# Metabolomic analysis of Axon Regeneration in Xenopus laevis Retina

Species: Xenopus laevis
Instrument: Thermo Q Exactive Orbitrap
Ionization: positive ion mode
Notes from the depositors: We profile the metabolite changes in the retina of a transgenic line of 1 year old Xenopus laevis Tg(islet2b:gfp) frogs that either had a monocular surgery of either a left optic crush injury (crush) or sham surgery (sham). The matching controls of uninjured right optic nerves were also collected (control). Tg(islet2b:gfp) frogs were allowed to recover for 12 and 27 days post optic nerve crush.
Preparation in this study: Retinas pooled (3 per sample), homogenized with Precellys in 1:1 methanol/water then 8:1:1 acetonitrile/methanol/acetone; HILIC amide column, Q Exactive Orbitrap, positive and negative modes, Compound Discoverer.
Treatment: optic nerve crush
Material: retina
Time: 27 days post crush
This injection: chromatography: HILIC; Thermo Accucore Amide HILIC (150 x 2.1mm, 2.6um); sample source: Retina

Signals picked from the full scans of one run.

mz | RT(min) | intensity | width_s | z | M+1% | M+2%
228.268 | 0.90 | 2.2e5 | 4 | - | - | -
119.118 | 0.90 | 2.1e5 | 4 | - | - | -
365.156 | 0.90 | 2.0e5 | 4 | - | - | -
324.150 | 0.90 | 1.8e5 | 4 | - | - | -
203.175 | 0.90 | 1.8e5 | 4 | - | - | -
139.123 | 0.90 | 1.8e5 | 4 | - | - | -
219.095 | 0.90 | 1.7e5 | 4 | - | - | -
87.100 | 1.00 | 1.8e6 | 6 | - | - | -
95.061 | 1.00 | 1.1e6 | 4 | - | - | -
81.045 | 1.00 | 6.0e5 | 6 | - | - | -
103.095 | 1.00 | 5.1e5 | 6 | - | - | -
123.079 | 1.00 | 4.5e5 | 6 | - | - | -
100.112 | 1.00 | 3.7e5 | 6 | - | - | -
284.337 | 1.00 | 2.7e5 | 4 | - | - | -
102.128 | 1.00 | 2.4e5 | 6 | - | - | -
81.988 | 1.00 | 1.9e5 | 5 | - | - | -
344.227 | 1.04 | 1.9e6 | 4 | 1 | 12 | -
399.250 | 1.04 | 1.8e6 | 4 | 1 | 17 | -
429.372 | 1.04 | 1.8e6 | 4 | 1 | 27 | -
346.310 | 1.04 | 1.8e6 | 4 | 1 | 21 | -
119.118 | 1.04 | 1.8e6 | 4 | - | - | -
487.360 | 1.04 | 1.7e6 | 4 | - | - | -
388.253 | 1.04 | 1.7e6 | 4 | 1 | 14 | -
459.328 | 1.04 | 1.7e6 | 4 | 1 | 22 | -
118.123 | 1.04 | 1.7e6 | 4 | - | - | -
415.302 | 1.04 | 1.6e6 | 4 | 1 | 21 | -
273.167 | 1.04 | 1.6e6 | 4 | 1 | 17 | -
301.075 | 1.04 | 1.6e6 | 4 | - | - | -
526.430 | 1.04 | 1.6e6 | 4 | 1 | 20 | -
219.095 | 1.04 | 1.5e6 | 4 | - | - | -
482.404 | 1.04 | 1.5e6 | 4 | 1 | 24 | -
365.156 | 1.04 | 1.5e6 | 4 | - | - | -
438.378 | 1.04 | 1.5e6 | 4 | 1 | 21 | -
300.201 | 1.04 | 1.5e6 | 4 | 1 | 14 | -
173.107 | 1.04 | 1.5e6 | 4 | - | - | -
429.318 | 1.04 | 1.5e6 | 4 | 1 | 26 | -
393.209 | 1.04 | 1.4e6 | 4 | 1 | 22 | -
399.307 | 1.04 | 1.4e6 | 4 | - | - | -
401.287 | 1.04 | 1.4e6 | 4 | 1 | 5 | -
493.313 | 1.04 | 1.3e6 | 4 | 1 | 38 | -
228.268 | 1.04 | 1.3e6 | 4 | 1 | 19 | -
321.130 | 1.04 | 1.3e6 | 4 | - | - | -
318.279 | 1.04 | 1.3e6 | 4 | 1 | 20 | -
532.383 | 1.04 | 1.3e6 | 4 | 1 | 24 | -
125.107 | 1.04 | 1.3e6 | 4 | - | - | -
118.086 | 1.04 | 1.3e6 | 4 | - | - | -
488.357 | 1.04 | 1.3e6 | 4 | 1 | 29 | -
409.183 | 1.04 | 1.3e6 | 4 | - | - | -
454.373 | 1.04 | 1.2e6 | 4 | 1 | 26 | -
141.138 | 1.04 | 1.2e6 | 4 | - | - | -
277.104 | 1.04 | 1.2e6 | 4 | - | - | -
296.294 | 1.04 | 1.2e6 | 4 | - | - | -
473.344 | 1.04 | 1.2e6 | 4 | 1 | 21 | -
326.377 | 1.04 | 1.2e6 | 4 | 1 | 22 | -
512.415 | 1.04 | 1.2e6 | 4 | 1 | 21 | -
576.409 | 1.04 | 1.1e6 | 4 | 1 | 33 | -
371.092 | 1.04 | 1.1e6 | 4 | 1 | 30 | -
473.264 | 1.04 | 1.1e6 | 4 | 1 | 27 | -
394.352 | 1.04 | 1.1e6 | 4 | 1 | 20 | -
597.339 | 1.04 | 1.1e6 | 4 | 1 | 29 | -
553.313 | 1.04 | 1.1e6 | 4 | 1 | 31 | -
132.003 | 1.04 | 1.1e6 | 4 | - | - | -
312.289 | 1.04 | 1.1e6 | 4 | - | - | -
432.280 | 1.04 | 1.1e6 | 4 | 1 | 31 | -
498.399 | 1.04 | 1.0e6 | 4 | 1 | 27 | -
116.107 | 1.04 | 1.0e6 | 4 | - | - | -
449.286 | 1.04 | 1.0e6 | 4 | 1 | 35 | -
414.214 | 1.04 | 1.0e6 | 4 | - | - | -
270.279 | 1.04 | 1.0e6 | 4 | - | - | -
537.339 | 1.04 | 1.0e6 | 4 | 1 | 34 | -
424.362 | 1.04 | 1.0e6 | 4 | 1 | 25 | -
268.211 | 1.04 | 1.0e6 | 4 | - | - | -
566.344 | 1.04 | 1.0e6 | 4 | 1 | 24 | 29
421.232 | 1.04 | 1.0e6 | 4 | - | - | -
620.435 | 1.04 | 1.0e6 | 4 | 1 | 28 | -
139.123 | 1.04 | 1.0e6 | 4 | - | - | -
371.276 | 1.04 | 9.9e5 | 4 | - | - | -
468.389 | 1.04 | 9.9e5 | 4 | 1 | 27 | -
483.247 | 1.04 | 9.8e5 | 4 | 1 | 23 | 35
527.274 | 1.04 | 9.8e5 | 4 | 1 | 36 | 31
610.371 | 1.04 | 9.7e5 | 4 | 1 | 36 | 27
324.151 | 1.04 | 9.7e5 | 4 | 1 | 21 | -
331.208 | 1.04 | 9.6e5 | 4 | - | - | -
570.456 | 1.04 | 9.6e5 | 4 | 1 | 26 | -
479.358 | 1.04 | 9.5e5 | 4 | 1 | 27 | -
203.175 | 1.04 | 9.4e5 | 4 | - | - | -
445.313 | 1.04 | 9.2e5 | 4 | 1 | 21 | -
631.300 | 1.04 | 9.2e5 | 4 | 1 | 28 | 32
380.336 | 1.04 | 9.1e5 | 4 | - | - | -
440.357 | 1.04 | 9.0e5 | 4 | 1 | 6 | -
476.306 | 1.04 | 9.0e5 | 4 | - | - | -
385.292 | 1.04 | 8.9e5 | 4 | - | - | -
453.209 | 1.04 | 8.9e5 | 4 | - | - | -
556.441 | 1.04 | 8.8e5 | 4 | 1 | 25 | -
146.980 | 1.04 | 8.7e5 | 4 | - | - | -
410.347 | 1.04 | 8.7e5 | 4 | 1 | 30 | -
641.365 | 1.04 | 8.6e5 | 4 | 1 | 40 | -
516.295 | 1.04 | 8.4e5 | 4 | 1 | 27 | -
587.274 | 1.04 | 8.3e5 | 4 | 1 | 32 | 43
348.325 | 1.04 | 8.2e5 | 4 | - | - | -
531.386 | 1.04 | 8.2e5 | 4 | - | - | -
314.305 | 1.04 | 8.2e5 | 4 | - | - | -
342.336 | 1.04 | 8.1e5 | 4 | 1 | 36 | -
484.383 | 1.04 | 8.0e5 | 4 | 1 | 24 | -
571.300 | 1.04 | 7.9e5 | 4 | 1 | 27 | 25
542.425 | 1.04 | 7.8e5 | 4 | - | - | -
153.138 | 1.04 | 7.8e5 | 4 | - | - | -
522.318 | 1.04 | 7.7e5 | 4 | 1 | 25 | 36
503.354 | 1.04 | 7.7e5 | 4 | 1 | 25 | -
654.397 | 1.04 | 7.5e5 | 4 | 1 | 28 | 28
160.133 | 1.04 | 7.4e5 | 4 | - | - | -
461.348 | 1.04 | 7.4e5 | 4 | 1 | 35 | -
208.118 | 1.04 | 7.4e5 | 4 | - | - | -
195.122 | 1.04 | 7.2e5 | 4 | - | - | -
457.276 | 1.04 | 7.2e5 | 4 | - | - | -
680.479 | 1.04 | 7.1e5 | 4 | 1 | 49 | -
503.333 | 1.04 | 7.0e5 | 4 | - | - | -
517.370 | 1.04 | 7.0e5 | 4 | 1 | 28 | -
685.391 | 1.04 | 6.9e5 | 4 | 1 | 39 | -
867.524 | 1.04 | 6.9e5 | 4 | 1 | 70 | -
212.149 | 1.04 | 6.9e5 | 4 | - | - | -
581.365 | 1.04 | 6.9e5 | 4 | 1 | 34 | -
509.286 | 1.04 | 6.9e5 | 4 | - | - | -
437.235 | 1.04 | 6.8e5 | 4 | - | - | -
547.359 | 1.04 | 6.8e5 | 4 | - | - | -
477.343 | 1.04 | 6.8e5 | 4 | - | - | -
698.423 | 1.04 | 6.7e5 | 4 | 1 | 39 | -
675.326 | 1.04 | 6.7e5 | 4 | 1 | 51 | 40
719.352 | 1.04 | 6.6e5 | 4 | 1 | 29 | 15
520.332 | 1.04 | 6.6e5 | 4 | 1 | 9 | -
164.040 | 1.04 | 6.6e5 | 4 | - | - | -
242.284 | 1.04 | 6.6e5 | 4 | - | - | -
366.321 | 1.04 | 6.5e5 | 4 | - | - | -
497.235 | 1.04 | 6.4e5 | 4 | - | - | -
664.462 | 1.04 | 6.4e5 | 4 | 1 | 37 | -
543.248 | 1.04 | 6.3e5 | 4 | - | - | -
193.181 | 1.04 | 6.2e5 | 4 | - | - | -
357.260 | 1.04 | 6.2e5 | 4 | - | - | -
330.315 | 1.04 | 6.2e5 | 4 | - | - | -
489.339 | 1.04 | 6.2e5 | 4 | - | - | -
614.482 | 1.04 | 6.1e5 | 4 | 1 | 17 | -
528.410 | 1.04 | 6.1e5 | 4 | - | - | -
459.307 | 1.04 | 6.0e5 | 4 | - | - | -
387.086 | 1.04 | 6.0e5 | 4 | - | - | -
434.312 | 1.04 | 6.0e5 | 4 | - | - | -
396.331 | 1.04 | 6.0e5 | 4 | - | - | -
518.310 | 1.04 | 6.0e5 | 4 | - | - | -
575.412 | 1.04 | 5.8e5 | 4 | - | - | -
615.326 | 1.04 | 5.8e5 | 4 | 1 | 14 | -
591.386 | 1.04 | 5.8e5 | 4 | - | - | -
533.344 | 1.04 | 5.8e5 | 4 | - | - | -
519.328 | 1.04 | 5.7e5 | 4 | - | - | -
625.391 | 1.04 | 5.5e5 | 4 | 1 | 31 | -
277.077 | 1.04 | 5.4e5 | 4 | - | - | -
233.078 | 1.04 | 5.4e5 | 4 | - | - | -
285.327 | 1.04 | 5.4e5 | 6 | - | - | -
127.123 | 1.04 | 5.4e5 | 4 | - | - | -
366.291 | 1.04 | 5.3e5 | 4 | - | - | -
338.260 | 1.04 | 5.3e5 | 4 | - | - | -
313.321 | 1.04 | 5.2e5 | 4 | - | - | -
251.185 | 1.04 | 5.2e5 | 4 | - | - | -
452.321 | 1.04 | 5.2e5 | 4 | - | - | -
439.221 | 1.04 | 5.2e5 | 4 | - | - | -
481.261 | 1.04 | 5.2e5 | 4 | - | - | -
302.284 | 1.04 | 5.0e5 | 4 | - | - | -
405.260 | 1.04 | 5.0e5 | 4 | - | - | -
708.488 | 1.04 | 4.9e5 | 4 | 1 | 35 | -
495.090 | 1.04 | 4.9e5 | 4 | - | - | -
444.330 | 1.04 | 4.9e5 | 4 | - | - | -
600.467 | 1.04 | 4.9e5 | 4 | - | - | -
489.318 | 1.04 | 4.9e5 | 4 | - | - | -
461.286 | 1.04 | 4.8e5 | 4 | - | - | -
505.312 | 1.04 | 4.8e5 | 4 | - | - | -
478.292 | 1.04 | 4.7e5 | 4 | - | - | -
547.381 | 1.04 | 4.6e5 | 4 | - | - | -
445.292 | 1.04 | 4.6e5 | 4 | - | - | -
431.276 | 1.04 | 4.6e5 | 4 | - | - | -
547.279 | 1.04 | 4.6e5 | 5 | - | - | -
90.977 | 1.04 | 4.5e5 | 4 | - | - | -
499.221 | 1.04 | 4.5e5 | 4 | - | - | -
376.258 | 1.04 | 4.4e5 | 4 | - | - | -
129.139 | 1.04 | 4.4e5 | 4 | - | - | -
500.300 | 1.04 | 4.4e5 | 5 | - | - | -
475.302 | 1.04 | 4.4e5 | 4 | - | - | -
541.261 | 1.04 | 4.4e5 | 4 | - | - | -
121.974 | 1.04 | 4.4e5 | 4 | - | - | -
465.261 | 1.04 | 4.4e5 | 4 | - | - | -
111.092 | 1.04 | 4.3e5 | 4 | - | - | -
659.582 | 1.04 | 4.3e5 | 4 | 1 | 20 | -
352.305 | 1.04 | 4.3e5 | 4 | - | - | -
577.370 | 1.04 | 4.3e5 | 4 | - | - | -
221.074 | 1.04 | 4.3e5 | 4 | - | - | -
708.510 | 1.04 | 4.2e5 | 4 | 1 | 54 | -
271.274 | 1.04 | 4.2e5 | 4 | - | - | -
285.290 | 1.04 | 4.2e5 | 4 | - | - | -
317.049 | 1.04 | 4.2e5 | 7 | - | - | -
368.351 | 1.04 | 4.2e5 | 4 | - | - | -
527.310 | 1.04 | 4.2e5 | 4 | - | - | -
91.055 | 1.04 | 4.2e5 | 4 | - | - | -
374.341 | 1.04 | 4.1e5 | 4 | - | - | -
340.320 | 1.04 | 4.1e5 | 4 | - | - | -
561.396 | 1.04 | 4.1e5 | 4 | - | - | -
415.211 | 1.04 | 4.1e5 | 5 | - | - | -
586.451 | 1.04 | 4.1e5 | 4 | - | - | -
196.206 | 1.04 | 4.1e5 | 4 | - | - | -
659.352 | 1.04 | 4.0e5 | 5 | - | - | -
231.127 | 1.04 | 4.0e5 | 5 | - | - | -
228.232 | 1.04 | 3.9e5 | 4 | - | - | -
173.078 | 1.04 | 3.9e5 | 6 | - | - | -
186.185 | 1.04 | 3.9e5 | 6 | - | - | -
158.154 | 1.04 | 3.8e5 | 4 | - | - | -
444.308 | 1.04 | 3.8e5 | 4 | - | - | -
405.053 | 1.04 | 3.8e5 | 4 | - | - | -
368.424 | 1.04 | 3.8e5 | 4 | - | - | -
308.027 | 1.04 | 3.8e5 | 6 | - | - | -
299.305 | 1.04 | 3.8e5 | 4 | - | - | -
417.260 | 1.04 | 3.8e5 | 6 | - | - | -
182.190 | 1.04 | 3.8e5 | 4 | - | - | -
563.354 | 1.04 | 3.8e5 | 4 | - | - | -
391.193 | 1.04 | 3.7e5 | 4 | - | - | -
549.339 | 1.04 | 3.7e5 | 4 | - | - | -
411.161 | 1.04 | 3.7e5 | 4 | - | - | -
635.412 | 1.04 | 3.7e5 | 6 | - | - | -
572.436 | 1.04 | 3.7e5 | 4 | - | - | -
355.281 | 1.04 | 3.6e5 | 4 | - | - | -
172.079 | 1.04 | 3.6e5 | 7 | - | - | -
188.164 | 1.04 | 3.6e5 | 3 | - | - | -
224.185 | 1.04 | 3.6e5 | 3 | - | - | -
457.349 | 1.04 | 3.6e5 | 4 | - | - | -
172.169 | 1.04 | 3.5e5 | 4 | - | - | -
202.180 | 1.04 | 3.5e5 | 4 | - | - | -
619.438 | 1.04 | 3.5e5 | 4 | - | - | -
245.110 | 1.04 | 3.4e5 | 4 | - | - | -
564.358 | 1.04 | 3.4e5 | 4 | - | - | -
205.074 | 1.04 | 3.4e5 | 3 | - | - | -
721.505 | 1.04 | 3.4e5 | 4 | 1 | 59 | -
603.322 | 1.04 | 3.4e5 | 4 | - | - | -
331.216 | 1.04 | 3.4e5 | 4 | - | - | -
763.379 | 1.04 | 3.3e5 | 5 | - | - | -
729.417 | 1.04 | 3.3e5 | 4 | - | - | -
174.149 | 1.04 | 3.3e5 | 4 | - | - | -
327.073 | 1.04 | 3.3e5 | 4 | - | - | -
258.279 | 1.04 | 3.3e5 | 6 | - | - | -
254.284 | 1.04 | 3.2e5 | 4 | - | - | -
326.253 | 1.04 | 3.2e5 | 6 | - | - | -
449.348 | 1.04 | 3.2e5 | 4 | - | - | -
658.509 | 1.04 | 3.2e5 | 4 | 1 | 19 | -
270.315 | 1.04 | 3.1e5 | 4 | - | - | -
621.396 | 1.04 | 3.1e5 | 4 | - | - | -
239.148 | 1.04 | 3.1e5 | 4 | - | - | -
312.362 | 1.04 | 3.1e5 | 4 | - | - | -
607.381 | 1.04 | 3.0e5 | 6 | 1 | 30 | -
220.079 | 1.04 | 3.0e5 | 6 | - | - | -
644.493 | 1.04 | 3.0e5 | 4 | - | - | -
322.295 | 1.04 | 3.0e5 | 3 | - | - | -
434.266 | 1.04 | 3.0e5 | 5 | - | - | -
87.092 | 1.04 | 3.0e5 | 6 | - | - | -
272.294 | 1.04 | 3.0e5 | 4 | - | - | -
148.097 | 1.04 | 2.9e5 | 4 | - | - | -
703.378 | 1.04 | 2.9e5 | 4 | - | - | -
122.096 | 1.04 | 2.9e5 | 4 | - | - | -
669.417 | 1.04 | 2.9e5 | 4 | - | - | -
130.159 | 1.04 | 2.9e5 | 4 | - | - | -
545.245 | 1.04 | 2.9e5 | 4 | - | - | -
533.365 | 1.04 | 2.9e5 | 4 | - | - | -
352.182 | 1.04 | 2.8e5 | 4 | - | - | -
205.084 | 1.04 | 2.8e5 | 6 | - | - | -
303.141 | 1.04 | 2.8e5 | 4 | - | - | -
71.082 | 1.04 | 2.8e5 | 4 | - | - | -
425.286 | 1.04 | 2.8e5 | 4 | - | - | -
350.326 | 1.04 | 2.7e5 | 6 | - | - | -
525.287 | 1.04 | 2.6e5 | 4 | - | - | -
713.443 | 1.04 | 2.6e5 | 4 | - | - | -
540.446 | 1.04 | 2.6e5 | 4 | - | - | -
141.102 | 1.04 | 2.6e5 | 6 | - | - | -
114.128 | 1.04 | 2.6e5 | 4 | - | - | -
280.299 | 1.04 | 2.5e5 | 4 | - | - | -
297.105 | 1.04 | 2.5e5 | 3 | - | - | -
496.420 | 1.04 | 2.5e5 | 4 | - | - | -
501.375 | 1.04 | 2.5e5 | 6 | - | - | -
630.477 | 1.04 | 2.5e5 | 4 | - | - | -
591.406 | 1.04 | 2.5e5 | 4 | - | - | -
698.534 | 1.04 | 2.4e5 | 4 | - | - | -
422.383 | 1.04 | 2.4e5 | 3 | - | - | -
511.085 | 1.04 | 2.4e5 | 4 | - | - | -
408.368 | 1.04 | 2.4e5 | 4 | - | - | -
400.305 | 1.04 | 2.4e5 | 4 | - | - | -
121.016 | 1.04 | 2.4e5 | 5 | - | - | -
200.201 | 1.04 | 2.3e5 | 4 | - | - | -
226.951 | 1.04 | 2.2e5 | 8 | - | - | -
457.303 | 1.04 | 2.2e5 | 3 | - | - | -
479.094 | 1.04 | 2.2e5 | 5 | - | - | -
584.472 | 1.04 | 2.2e5 | 4 | - | - | -
702.535 | 1.04 | 2.2e5 | 4 | - | - | -
742.448 | 1.04 | 2.2e5 | 5 | - | - | -
148.993 | 1.04 | 2.2e5 | 7 | - | - | -
414.336 | 1.04 | 2.2e5 | 4 | - | - | -
197.094 | 1.04 | 2.2e5 | 8 | - | - | -
773.443 | 1.04 | 2.1e5 | 6 | - | - | -
796.540 | 1.04 | 2.1e5 | 7 | - | - | -
347.167 | 1.04 | 2.1e5 | 3 | - | - | -
313.198 | 1.04 | 2.0e5 | 7 | - | - | -
752.514 | 1.04 | 2.0e5 | 4 | - | - | -
590.425 | 1.04 | 1.9e5 | 4 | - | - | -
220.090 | 1.04 | 1.9e5 | 6 | - | - | -
786.475 | 1.04 | 1.9e5 | 4 | - | - | -
214.216 | 1.04 | 1.9e5 | 3 | - | - | -
593.365 | 1.04 | 1.9e5 | 6 | - | - | -
699.537 | 1.04 | 1.8e5 | 6 | - | - | -
634.451 | 1.04 | 1.8e5 | 4 | - | - | -
372.258 | 1.04 | 1.8e5 | 3 | - | - | -
674.504 | 1.04 | 1.8e5 | 3 | - | - | -
688.519 | 1.04 | 1.7e5 | 3 | - | - | -
104.105 | 1.04 | 1.7e5 | 5 | - | - | -
106.046 | 1.06 | 4.8e5 | 5 | - | - | -
101.108 | 1.06 | 2.0e5 | 9 | - | - | -
74.097 | 1.18 | 1.5e6 | 4 | - | - | -
146.117 | 1.18 | 1.4e6 | 4 | - | - | -
102.092 | 1.18 | 1.4e6 | 4 | 1 | 5 | -
198.097 | 1.18 | 1.3e6 | 3 | - | - | -
113.107 | 1.18 | 1.2e6 | 4 | 1 | 9 | -
83.061 | 1.18 | 1.1e6 | 3 | - | - | -
263.088 | 1.18 | 1.1e6 | 4 | 1 | 17 | -
393.285 | 1.18 | 1.0e6 | 4 | 1 | 17 | -
353.144 | 1.18 | 9.3e5 | 4 | - | - | -
483.164 | 1.18 | 8.9e5 | 3 | 1 | 33 | -
167.154 | 1.18 | 8.7e5 | 4 | 1 | 13 | -
206.082 | 1.18 | 8.7e5 | 3 | - | - | -
430.242 | 1.18 | 8.1e5 | 4 | 1 | 19 | 89
300.325 | 1.18 | 8.0e5 | 3 | 1 | 18 | -
88.112 | 1.18 | 7.4e5 | 4 | - | - | -
360.361 | 1.18 | 7.2e5 | 4 | 1 | 32 | -
460.268 | 1.18 | 7.1e5 | 3 | 1 | 32 | -
282.315 | 1.18 | 6.7e5 | 4 | 1 | 17 | -
421.316 | 1.18 | 5.9e5 | 4 | 1 | 20 | -
318.291 | 1.18 | 5.6e5 | 4 | 1 | 20 | 30
180.059 | 1.18 | 5.4e5 | 3 | - | - | -
261.130 | 1.18 | 5.3e5 | 5 | - | - | -
482.404 | 1.18 | 5.0e5 | 4 | 1 | 24 | -
233.201 | 1.18 | 4.9e5 | 4 | 1 | 21 | -
576.409 | 1.18 | 4.7e5 | 5 | - | - | -
79.990 | 1.18 | 4.6e5 | 3 | - | - | -
217.104 | 1.18 | 4.3e5 | 4 | - | - | -
277.113 | 1.18 | 4.3e5 | 4 | 1 | 29 | -
398.240 | 1.18 | 3.8e5 | 3 | - | - | -
429.372 | 1.18 | 3.8e5 | 3 | 1 | 27 | -
207.075 | 1.18 | 3.7e5 | 3 | - | - | -
488.357 | 1.18 | 3.6e5 | 4 | - | - | -
346.309 | 1.18 | 3.6e5 | 4 | 1 | 27 | -
349.182 | 1.18 | 3.5e5 | 4 | - | - | -
493.312 | 1.18 | 3.5e5 | 4 | - | - | -
468.388 | 1.18 | 3.3e5 | 4 | 1 | 30 | -
299.120 | 1.18 | 3.3e5 | 4 | - | - | -
179.063 | 1.18 | 3.2e5 | 4 | - | - | -
438.378 | 1.18 | 3.2e5 | 4 | 1 | 23 | -
337.145 | 1.18 | 3.2e5 | 4 | - | - | -
454.372 | 1.18 | 3.1e5 | 4 | - | - | -
443.333 | 1.18 | 3.0e5 | 3 | - | - | -
318.278 | 1.18 | 2.8e5 | 4 | - | - | -
487.359 | 1.18 | 2.8e5 | 4 | - | - | -
453.166 | 1.18 | 2.8e5 | 4 | - | - | -
228.268 | 1.18 | 2.6e5 | 4 | - | - | -
437.192 | 1.18 | 2.5e5 | 3 | - | - | -
342.101 | 1.18 | 2.5e5 | 3 | - | - | -
324.150 | 1.18 | 2.4e5 | 3 | - | - | -
173.107 | 1.18 | 2.4e5 | 3 | - | - | -
394.351 | 1.18 | 2.3e5 | 4 | - | - | -
459.328 | 1.18 | 2.3e5 | 4 | - | - | -
326.377 | 1.18 | 2.3e5 | 4 | - | - | -
399.249 | 1.18 | 2.2e5 | 3 | - | - | -
410.346 | 1.18 | 2.2e5 | 3 | - | - | -
371.091 | 1.18 | 2.2e5 | 4 | - | - | -
132.102 | 1.18 | 2.2e5 | 4 | - | - | -
273.166 | 1.18 | 2.2e5 | 4 | - | - | -
553.312 | 1.18 | 2.2e5 | 3 | - | - | -
429.317 | 1.18 | 2.2e5 | 4 | - | - | -
144.982 | 1.18 | 2.2e5 | 4 | - | - | -
440.357 | 1.18 | 2.1e5 | 4 | - | - | -
537.338 | 1.18 | 2.1e5 | 3 | 1 | 49 | -
415.302 | 1.18 | 2.1e5 | 3 | - | - | -
473.343 | 1.18 | 2.1e5 | 3 | - | - | -
597.338 | 1.18 | 2.1e5 | 4 | - | - | -
365.156 | 1.18 | 2.1e5 | 3 | - | - | -
125.107 | 1.18 | 2.1e5 | 4 | - | - | -
409.182 | 1.18 | 2.0e5 | 4 | - | - | -
118.123 | 1.18 | 2.0e5 | 4 | - | - | -
312.289 | 1.18 | 2.0e5 | 4 | - | - | -
444.330 | 1.18 | 2.0e5 | 4 | 1 | 36 | -
587.273 | 1.18 | 1.9e5 | 4 | - | - | -
424.362 | 1.18 | 1.9e5 | 4 | 1 | 33 | -
449.286 | 1.18 | 1.9e5 | 4 | - | - | -
527.273 | 1.18 | 1.8e5 | 3 | - | - | -
296.294 | 1.18 | 1.8e5 | 3 | - | - | -
631.299 | 1.18 | 1.8e5 | 4 | - | - | -
155.144 | 1.18 | 1.8e5 | 4 | - | - | -
437.234 | 1.18 | 1.8e5 | 4 | - | - | -
680.478 | 1.18 | 1.8e5 | 3 | 1 | 29 | -
483.247 | 1.18 | 1.8e5 | 4 | - | - | -
867.523 | 1.18 | 1.7e5 | 3 | - | - | -
399.307 | 1.18 | 1.7e5 | 4 | - | - | -
